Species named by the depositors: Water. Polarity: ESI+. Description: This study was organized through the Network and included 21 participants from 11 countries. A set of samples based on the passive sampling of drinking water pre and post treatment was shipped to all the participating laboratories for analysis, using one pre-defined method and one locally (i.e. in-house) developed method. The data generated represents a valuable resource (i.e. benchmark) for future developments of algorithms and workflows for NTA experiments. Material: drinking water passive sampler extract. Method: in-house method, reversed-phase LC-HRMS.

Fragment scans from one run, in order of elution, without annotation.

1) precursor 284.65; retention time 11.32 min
(132.0633,1000), (160.0587,646), (114.0520,171), (86.0591,134), (74.0588,126), (60.0439,85), (88.0409,79), (102.0522,79), (74.0564,74), (88.0356,71), (88.0382,70), (133.0654,57), (56.0474,52), (161.0620,49), (133.0687,46)

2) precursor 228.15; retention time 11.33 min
(79.0526,1000), (91.0538,975), (93.0703,927), (93.0676,912), (112.9676,832), (77.0372,790), (94.0657,755), (67.0527,750), (155.0682,700), (111.0465,665), (107.0488,653), (56.0485,652), (113.9635,643), (105.0695,632), (120.0788,631), (55.0523,627), (55.0544,613), (146.0580,612), (113.9605,609), (77.0397,607), (118.0643,607), (193.0926,601)

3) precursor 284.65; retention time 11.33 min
(132.0649,1000), (160.0587,738), (114.0520,213), (86.0578,131), (86.0604,119), (88.0382,83), (74.0588,74), (102.0536,72), (161.0602,68), (56.0485,64), (60.0428,57), (161.0656,47), (133.0654,45), (133.0687,42)

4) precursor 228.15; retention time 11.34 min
(91.0538,1000), (93.0703,974), (79.0539,892), (91.0512,883), (193.0946,776), (72.9359,759), (114.9819,709), (165.0507,649), (193.0985,648), (77.0373,633), (55.0523,625), (112.9691,620), (79.0514,601), (96.0793,598), (105.0695,591), (118.0628,583), (105.0652,567), (107.0459,562), (55.0544,560), (56.0485,558), (113.9606,539), (107.0502,534)

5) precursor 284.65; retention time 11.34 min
(132.0633,1000), (160.0587,655), (114.0550,162), (86.0591,129), (88.0383,110), (74.0588,70), (56.0485,58), (60.0439,53), (74.0624,50), (161.0620,47), (114.0595,47), (110.0575,44), (133.0719,42), (102.0536,42)

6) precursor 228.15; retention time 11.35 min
(91.0538,1000), (93.0689,923), (193.0946,859), (77.0373,778), (55.0523,776), (93.0730,732), (79.0526,715), (105.0680,611), (136.0751,605), (112.9661,591), (113.9636,590), (122.0560,574), (114.9819,558), (79.0551,546), (58.0654,537), (96.0821,530), (112.9691,530), (56.0485,517), (200.8654,517), (70.9568,502), (117.0657,500), (142.9747,499)

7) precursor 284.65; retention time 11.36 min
(132.0633,1000), (160.0587,649), (114.0535,192), (86.0591,116), (102.0536,77), (74.0612,76), (88.0383,73), (74.0588,71), (88.0356,71), (133.0655,43)

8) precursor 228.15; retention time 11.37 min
(93.0676,1000), (91.0525,939), (79.0539,795), (193.0985,719), (204.0756,564), (55.0534,556), (77.0397,544), (77.0360,537), (70.0632,508), (122.0576,503), (165.0741,500), (113.9636,497), (79.0514,493), (107.0459,490), (105.0680,445), (107.0488,444), (118.0643,435), (124.0713,432), (120.0788,427), (55.0555,426), (72.9359,422), (112.9646,420)

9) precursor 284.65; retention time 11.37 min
(132.0633,1000), (160.0587,715), (114.0535,188), (86.0591,152), (88.0383,99), (114.0580,88), (133.0671,81), (74.0600,77), (74.0576,69), (161.0585,65), (102.0536,59), (56.0485,55), (161.0620,51), (60.0428,50), (102.0565,48), (134.0926,46), (133.0703,43)

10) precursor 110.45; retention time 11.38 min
(53.0378,1000), (72.9359,871), (79.0539,713), (55.9340,688), (58.0643,472), (77.0373,428), (56.9412,254), (51.0217,250), (81.0687,209), (70.9556,177), (59.0710,128), (57.9339,108), (66.0449,81), (55.0534,79), (65.0379,64), (81.9369,60), (99.0789,59), (53.9383,55), (50.0149,48), (62.9290,47), (60.9842,47), (96.9938,41)

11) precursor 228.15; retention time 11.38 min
(93.0690,1000), (193.0946,844), (79.0526,760), (91.0525,741), (204.0756,709), (193.0985,621), (193.1005,621), (114.9820,594), (105.0680,582), (165.0543,560), (77.0373,543), (204.0715,531), (136.0751,521), (120.0788,515), (112.9646,489), (129.0700,487), (56.0485,474), (72.9359,472), (122.0560,466), (114.9850,460), (132.0811,458), (152.9966,452)

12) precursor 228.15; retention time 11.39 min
(79.0514,1000), (91.0525,911), (77.0373,838), (93.0690,778), (193.0966,748), (70.0644,697), (72.9359,556), (58.0643,520), (118.0628,513), (121.0623,509), (121.0638,509), (105.0680,505), (136.0751,504), (112.9646,501), (115.0542,493), (124.0744,485), (96.0779,482), (111.0435,477), (165.0525,469), (122.0576,469), (130.0639,457), (107.0836,446)

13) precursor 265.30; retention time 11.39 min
(261.1294,1000), (261.1248,809), (156.0733,739), (113.0721,671), (261.1339,631), (156.0821,602), (113.0676,572), (130.9798,522), (70.0632,493), (127.0871,463), (261.1407,449), (112.9646,419), (136.0734,411), (174.0901,408), (262.1331,405), (58.0643,393), (117.0673,393), (119.0855,385), (122.0560,365), (110.0590,359), (205.0956,356), (262.1263,349)

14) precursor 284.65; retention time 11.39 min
(132.0633,1000), (132.0665,724), (160.0587,612), (160.0623,427), (114.0535,173), (86.0591,149), (88.0383,84), (74.0588,68), (102.0522,55), (74.0612,52), (60.0439,51), (56.0474,51)

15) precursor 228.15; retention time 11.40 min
(93.0676,1000), (193.0966,894), (91.0525,892), (89.0581,841), (70.0656,797), (193.0927,782), (105.0680,708), (121.0638,698), (79.0526,628), (107.0502,615), (107.0836,604), (146.0598,572), (70.0620,558), (55.0544,528), (119.0824,527), (77.0385,525), (120.0788,512), (118.0643,499), (146.0564,486), (72.9371,478), (56.0485,477), (110.0575,475)

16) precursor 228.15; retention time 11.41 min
(89.0594,1000), (93.0703,921), (91.0538,812), (55.0534,803), (93.0676,766), (193.0965,742), (121.0623,624), (77.0385,606), (79.0551,594), (127.0713,586), (110.0589,586), (105.0695,556), (58.0643,537), (124.0728,535), (107.0473,527), (59.0494,498), (98.0586,471), (112.9691,468), (96.0449,461), (79.0514,459), (113.9635,458), (111.0405,454)

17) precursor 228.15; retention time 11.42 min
(89.0568,1000), (91.0511,832), (93.0689,829), (79.0526,807), (89.0608,693), (55.0544,577), (193.0965,549), (114.9819,521), (77.0372,517), (111.0420,517), (107.0488,486), (121.0623,479), (110.0575,476), (58.0643,464), (138.9842,462), (133.0849,458), (105.0695,449), (112.9646,449), (70.0620,448), (70.0644,441), (136.0750,432), (124.0744,414)

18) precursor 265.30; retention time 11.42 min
(261.1316,1000), (261.1248,773), (245.1253,415), (156.0733,289), (263.1364,263), (262.1330,257), (105.0680,222), (245.1187,191), (113.0691,187), (130.9797,177), (203.1160,163), (263.1432,163), (262.1398,149), (159.0815,138), (177.0888,132), (70.0632,131), (98.0586,131), (124.0744,131), (176.1038,123), (230.0978,122), (137.0561,119), (217.1273,116)

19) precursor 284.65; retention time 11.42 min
(132.0633,1000), (160.0587,733), (114.0520,170), (86.0591,152), (114.0565,139), (74.0588,114), (88.0369,88), (74.0612,65), (56.0485,63), (161.0638,59), (86.0643,56), (60.0428,56), (133.0654,54), (133.0687,54), (102.0550,49), (60.0406,45), (102.0522,42)

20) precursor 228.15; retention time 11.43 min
(89.0581,1000), (93.0703,944), (93.0663,707), (91.0552,686), (98.0600,630), (55.0523,630), (55.0544,599), (89.0608,570), (79.0526,541), (98.0558,524), (79.0551,507), (77.0385,500), (121.0639,495), (138.9809,495), (111.0435,489), (59.0483,454), (70.9568,452), (128.0592,444), (112.9631,433), (72.9359,424), (107.0488,416), (110.0575,411)

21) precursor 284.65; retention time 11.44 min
(132.0633,1000), (160.0570,700), (160.0605,650), (114.0535,178), (86.0591,134), (86.0565,116), (88.0383,94), (74.0588,93), (102.0536,84), (86.0617,84), (56.0485,56), (161.0585,51), (56.0464,49), (133.0687,46), (74.0612,46), (161.0674,46), (60.0439,42)

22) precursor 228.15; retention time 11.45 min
(91.0538,1000), (91.0512,830), (93.0676,821), (55.0534,788), (110.0575,739), (77.0373,728), (138.0919,713), (70.0656,613), (98.0586,568), (138.9842,547), (121.0654,522), (70.0632,518), (152.0707,495), (79.0514,490), (98.0628,478), (105.0695,475), (79.0539,469), (112.9676,461), (128.0608,458), (121.0623,455), (138.0870,444), (72.9347,442)

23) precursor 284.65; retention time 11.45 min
(132.0649,1000), (160.0587,625), (114.0535,221), (86.0591,122), (114.0565,84), (88.0370,75), (74.0588,68), (161.0603,60), (133.0671,59), (86.0630,52), (74.0564,47), (102.0522,46), (60.0439,44), (56.0485,40)

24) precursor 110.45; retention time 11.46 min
(55.9339,1000), (72.9370,968), (58.0643,670), (53.0378,536), (79.0538,416), (77.0372,385), (56.9411,338), (70.9568,214), (51.0217,203), (59.0720,170), (57.9328,134), (81.9356,134), (59.0699,132), (81.0674,132), (55.0534,89), (65.0367,70), (62.9279,58), (60.9864,53), (96.9938,53), (70.9485,53), (97.9668,53), (96.9966,52)

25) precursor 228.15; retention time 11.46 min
(138.0918,1000), (93.0676,874), (138.9808,717), (138.0869,707), (91.0511,701), (98.0599,669), (55.0534,661), (91.0538,622), (77.0360,604), (70.0644,602), (93.0716,570), (105.0666,566), (98.0572,545), (79.0551,509), (79.0513,463), (110.0574,459), (58.0643,457), (121.0622,439), (83.0475,428), (152.0689,424), (115.0527,404), (121.0653,402)

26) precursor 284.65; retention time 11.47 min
(132.0649,1000), (160.0587,753), (114.0564,242), (114.0535,223), (86.0591,138), (88.0382,80), (74.0588,72), (60.0428,62), (161.0602,59), (161.0637,58), (74.0612,56), (56.0474,55), (133.0654,55), (105.0680,53), (102.0522,52), (74.0563,51), (114.0594,46), (102.0564,45), (147.0778,42), (110.0604,41)

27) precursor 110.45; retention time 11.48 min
(55.9339,1000), (72.9370,897), (58.0643,671), (53.0378,399), (79.0526,382), (56.9411,333), (77.0372,257), (59.0731,193), (57.9327,188), (81.9369,168), (70.9567,162), (57.9349,129), (51.0217,124), (81.0687,118), (51.0247,104), (55.0523,90), (81.9407,85), (81.0712,80), (55.0554,75), (60.9853,73), (59.9297,64), (65.0379,62)

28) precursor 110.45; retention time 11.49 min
(72.9358,1000), (55.9339,865), (58.0643,765), (56.9422,255), (53.0378,252), (79.0538,250), (77.0372,229), (81.9356,181), (59.0720,171), (57.9338,167), (70.9567,133), (51.0217,112), (55.0533,106), (81.0687,91), (60.9853,65), (106.0618,57), (96.9951,57), (62.9279,53), (97.0629,53), (70.9414,49), (59.9297,46), (59.9275,43)

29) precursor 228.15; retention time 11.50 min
(138.0902,1000), (107.0473,645), (93.0703,640), (91.0511,630), (93.0676,613), (105.0695,604), (205.1318,588), (189.1045,562), (189.1006,554), (55.0544,516), (56.0484,507), (111.0405,503), (79.0514,491), (83.0475,473), (190.1058,472), (77.0372,470), (121.0623,442), (117.0672,439), (115.0542,406), (119.0824,385), (72.9346,378), (175.0862,376)

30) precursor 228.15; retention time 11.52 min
(91.0525,1000), (79.0514,850), (77.0372,842), (93.0676,832), (58.0632,771), (70.0644,756), (107.0487,717), (163.0744,717), (118.0612,707), (79.0539,705), (93.0716,700), (105.0695,694), (109.0626,666), (205.1298,665), (55.0544,640), (55.0513,620), (110.0589,618), (189.1006,606), (165.0561,589), (144.0780,588), (165.0506,583), (121.0623,575)
